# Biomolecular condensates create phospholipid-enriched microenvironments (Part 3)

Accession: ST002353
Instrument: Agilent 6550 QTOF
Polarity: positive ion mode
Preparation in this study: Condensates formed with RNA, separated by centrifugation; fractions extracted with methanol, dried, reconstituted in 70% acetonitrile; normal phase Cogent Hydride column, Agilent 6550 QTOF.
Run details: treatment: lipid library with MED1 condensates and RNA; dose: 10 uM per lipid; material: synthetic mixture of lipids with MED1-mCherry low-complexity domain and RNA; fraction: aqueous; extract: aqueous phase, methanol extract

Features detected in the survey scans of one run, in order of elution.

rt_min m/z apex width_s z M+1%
26.92 261.222 1.3e4 28 - -
26.92 313.147 1.0e4 28 - -
26.93 269.168 3.7e4 9 - -
26.93 177.082 3.7e4 9 - -
26.93 227.153 2.9e4 9 - -
26.93 331.048 2.7e4 9 - -
26.93 322.232 2.6e4 9 - -
26.93 299.156 2.6e4 9 - -
26.93 163.069 2.2e4 9 - -
26.93 267.187 2.0e4 9 - -
26.93 352.226 1.7e4 9 - -
26.93 213.106 1.6e4 9 - -
26.93 155.100 1.6e4 9 - -
26.93 123.038 1.6e4 9 - -
26.93 289.242 1.5e4 9 - -
26.93 365.161 1.4e4 9 - -
26.93 242.169 1.3e4 9 - -
26.93 251.122 1.1e4 9 - -
26.93 249.139 1.1e4 9 - -
26.93 232.148 1.0e4 9 - -
26.93 267.224 1.0e4 9 - -
26.93 199.090 9.5e3 9 - -
26.93 339.219 9.3e3 9 - -
26.95 285.171 2.8e4 28 - -
26.95 227.202 2.6e4 28 - -
26.95 189.089 2.6e4 28 - -
26.95 205.087 2.4e4 28 - -
26.95 261.243 1.6e4 28 - -
26.95 143.107 1.0e4 12 - -
26.95 241.146 9.9e3 27 - -
26.97 279.186 4.3e4 9 - -
26.97 267.117 4.1e4 9 - -
26.97 249.178 3.7e4 9 - -
26.97 296.211 3.4e4 9 - -
26.97 155.064 3.2e4 9 - -
26.97 224.122 3.2e4 9 - -
26.97 313.187 2.8e4 9 - -
26.97 291.259 2.4e4 9 - -
26.97 255.226 2.2e4 9 - -
26.97 310.119 1.8e4 9 - -
26.97 279.262 1.5e4 9 - -
26.97 239.192 1.4e4 9 - -
26.97 273.214 1.4e4 9 - -
26.97 201.106 1.4e4 9 - -
26.97 254.141 1.3e4 9 - -
26.97 281.168 1.2e4 9 - -
26.97 340.209 1.2e4 9 - -
26.97 270.168 1.2e4 9 - -
26.97 229.173 1.1e4 9 - -
26.97 181.152 1.1e4 9 - -
26.97 353.228 1.0e4 9 - -
26.97 211.198 1.0e4 8 - -
26.97 143.100 1.0e4 9 - -
26.97 281.204 9.7e3 9 - -
26.97 233.148 9.2e3 9 - -
26.98 255.159 2.3e4 28 - -
26.98 240.167 1.3e4 28 - -
26.98 217.122 1.2e4 28 - -
26.98 269.209 1.1e4 28 - -
26.98 241.180 8.9e3 7 - -
27.02 346.004 3.7e4 9 - -
27.02 249.215 3.5e4 9 - -
27.02 338.227 2.9e4 9 - -
27.02 46.059 2.4e4 9 - -
27.02 183.095 2.2e4 9 - -
27.02 341.192 2.2e4 9 - -
27.02 207.168 1.8e4 9 - -
27.02 171.096 1.7e4 9 - -
27.02 179.100 1.2e4 9 - -
27.02 198.150 1.2e4 9 - -
27.02 313.140 1.0e4 9 - -
27.03 165.049 4.9e4 9 - -
27.03 263.230 4.5e4 9 - -
27.03 195.095 3.5e4 9 - -
27.03 227.194 2.5e4 9 - -
27.03 210.187 2.2e4 9 - -
27.03 205.152 2.1e4 9 - -
27.03 153.084 2.1e4 9 - -
27.03 95.080 1.9e4 9 - -
27.03 187.065 1.8e4 9 - -
27.03 175.105 1.6e4 9 - -
27.03 195.131 1.6e4 9 - -
27.03 223.119 1.6e4 9 - -
27.03 201.081 1.4e4 9 - -
27.03 185.147 1.4e4 9 - -
27.03 217.115 1.1e4 9 - -
27.03 229.082 1.0e4 9 - -
27.03 279.223 1.0e4 9 - -
27.03 327.072 1.0e4 9 - -
27.08 352.234 1.5e4 51 - -
27.08 223.098 1.2e4 30 - -
27.08 313.147 9.9e3 25 - -
27.08 353.236 9.1e3 26 - -
27.08 121.052 8.9e3 16 - -
27.10 250.113 1.1e4 26 - -
27.10 269.209 1.1e4 18 - -
27.10 111.081 1.1e4 18 - -
27.10 264.244 1.0e4 26 - -
27.10 190.108 9.1e3 11 - -
27.13 177.057 1.0e4 6 - -
27.16 227.130 1.3e4 18 - -
27.16 365.168 1.2e4 34 - -
27.16 197.119 1.1e4 17 - -
27.16 449.291 9.7e3 16 - -
27.18 275.237 1.3e4 62 - -
27.18 167.072 9.8e3 22 - -
27.20 371.261 1.2e4 41 - -
27.23 259.198 1.8e4 99 - -
27.23 233.155 1.1e4 18 - -
27.25 232.156 1.1e4 40 - -
27.25 211.205 1.1e4 16 - -
27.25 253.246 9.4e3 12 - -
27.28 386.255 1.1e4 17 - -
27.28 121.064 1.0e4 26 - -
27.28 247.169 9.4e3 9 - -
27.28 191.143 9.2e3 11 - -
27.28 250.189 8.3e3 7 - -
27.31 228.233 1.1e4 29 - -
27.33 265.215 1.3e4 18 - -
27.33 211.170 1.2e4 101 - -
27.33 229.180 1.2e4 55 - -
27.33 270.144 1.0e4 24 - -
27.33 122.097 1.0e4 12 - -
27.35 177.057 1.1e4 12 - -
27.36 217.160 8.7e3 5 - -
27.40 281.249 1.0e4 10 - -
27.40 278.265 8.3e3 13 - -
27.43 190.108 9.5e3 10 - -
27.45 133.051 1.1e4 51 - -
27.45 241.146 9.8e3 25 - -
27.45 274.204 9.1e3 7 - -
27.46 266.184 1.2e4 86 - -
27.46 229.089 1.2e4 93 - -
27.46 267.232 1.1e4 25 - -
27.46 199.097 9.9e3 18 - -
27.55 143.107 1.1e4 10 - -
27.56 274.203 9.4e3 10 - -
27.58 239.128 2.4e4 56 - -
27.58 291.230 1.4e4 40 - -
27.58 386.255 1.0e4 30 - -
27.59 265.215 1.3e4 14 - -
27.59 270.176 1.2e4 86 - -
27.63 102.092 1.2e4 51 - -
27.64 179.144 1.2e4 84 - -
27.64 121.064 1.1e4 21 - -
27.64 250.114 9.9e3 10 - -
27.66 449.290 9.6e3 18 - -
27.66 177.057 9.2e3 5 - -
27.69 283.266 1.4e4 69 - -
27.69 313.147 1.0e4 28 - -
27.69 211.206 1.0e4 19 - -
27.69 327.079 9.0e3 11 - -
27.71 279.230 1.1e4 69 - -
27.71 269.210 1.1e4 17 - -
27.71 281.211 1.0e4 51 - -
27.71 191.144 9.6e3 11 - -
27.73 217.122 1.3e4 84 - -
27.74 190.108 1.0e4 17 - -
27.74 143.108 9.4e3 6 - -
27.76 261.243 1.6e4 69 - -
27.76 99.045 1.2e4 69 - -
27.76 223.097 1.0e4 11 - -
27.81 275.257 1.3e4 57 - -
27.81 270.144 9.0e3 6 - -
27.84 249.147 1.1e4 68 - -
27.94 270.144 9.1e3 7 - -
27.98 247.170 9.2e3 6 - -
27.99 215.164 9.5e3 30 - -
28.01 264.244 1.0e4 43 - -
28.04 223.097 1.0e4 10 - -
28.04 233.155 1.0e4 28 - -
28.09 197.119 1.1e4 44 - -
28.11 228.233 1.0e4 35 - -
28.11 121.064 1.0e4 11 - -
28.12 281.211 1.0e4 28 - -
28.16 275.257 1.1e4 8 - -
28.16 281.249 9.8e3 39 - -
28.17 339.224 9.1e3 8 - -
28.21 143.107 1.0e4 8 - -
28.22 229.180 1.2e4 35 - -
28.22 267.232 1.0e4 34 - -
28.22 449.288 9.9e3 28 - -
28.26 115.033 4.7e4 11 - -
28.26 346.004 3.6e4 11 - -
28.26 249.179 3.5e4 11 - -
28.26 316.077 3.5e4 11 - -
28.26 265.247 3.1e4 11 - -
28.26 261.102 3.1e4 11 - -
28.26 204.108 3.0e4 11 - -
28.26 369.233 2.9e4 11 - -
28.26 342.221 2.2e4 11 - -
28.26 283.196 2.2e4 11 - -
28.26 95.080 2.2e4 11 - -
28.26 335.227 2.2e4 11 - -
28.26 181.044 2.1e4 11 - -
28.26 132.060 2.0e4 11 - -
28.26 333.161 1.9e4 11 - -
28.26 269.241 1.7e4 11 - -
28.26 214.084 1.7e4 11 - -
28.26 195.132 1.7e4 11 - -
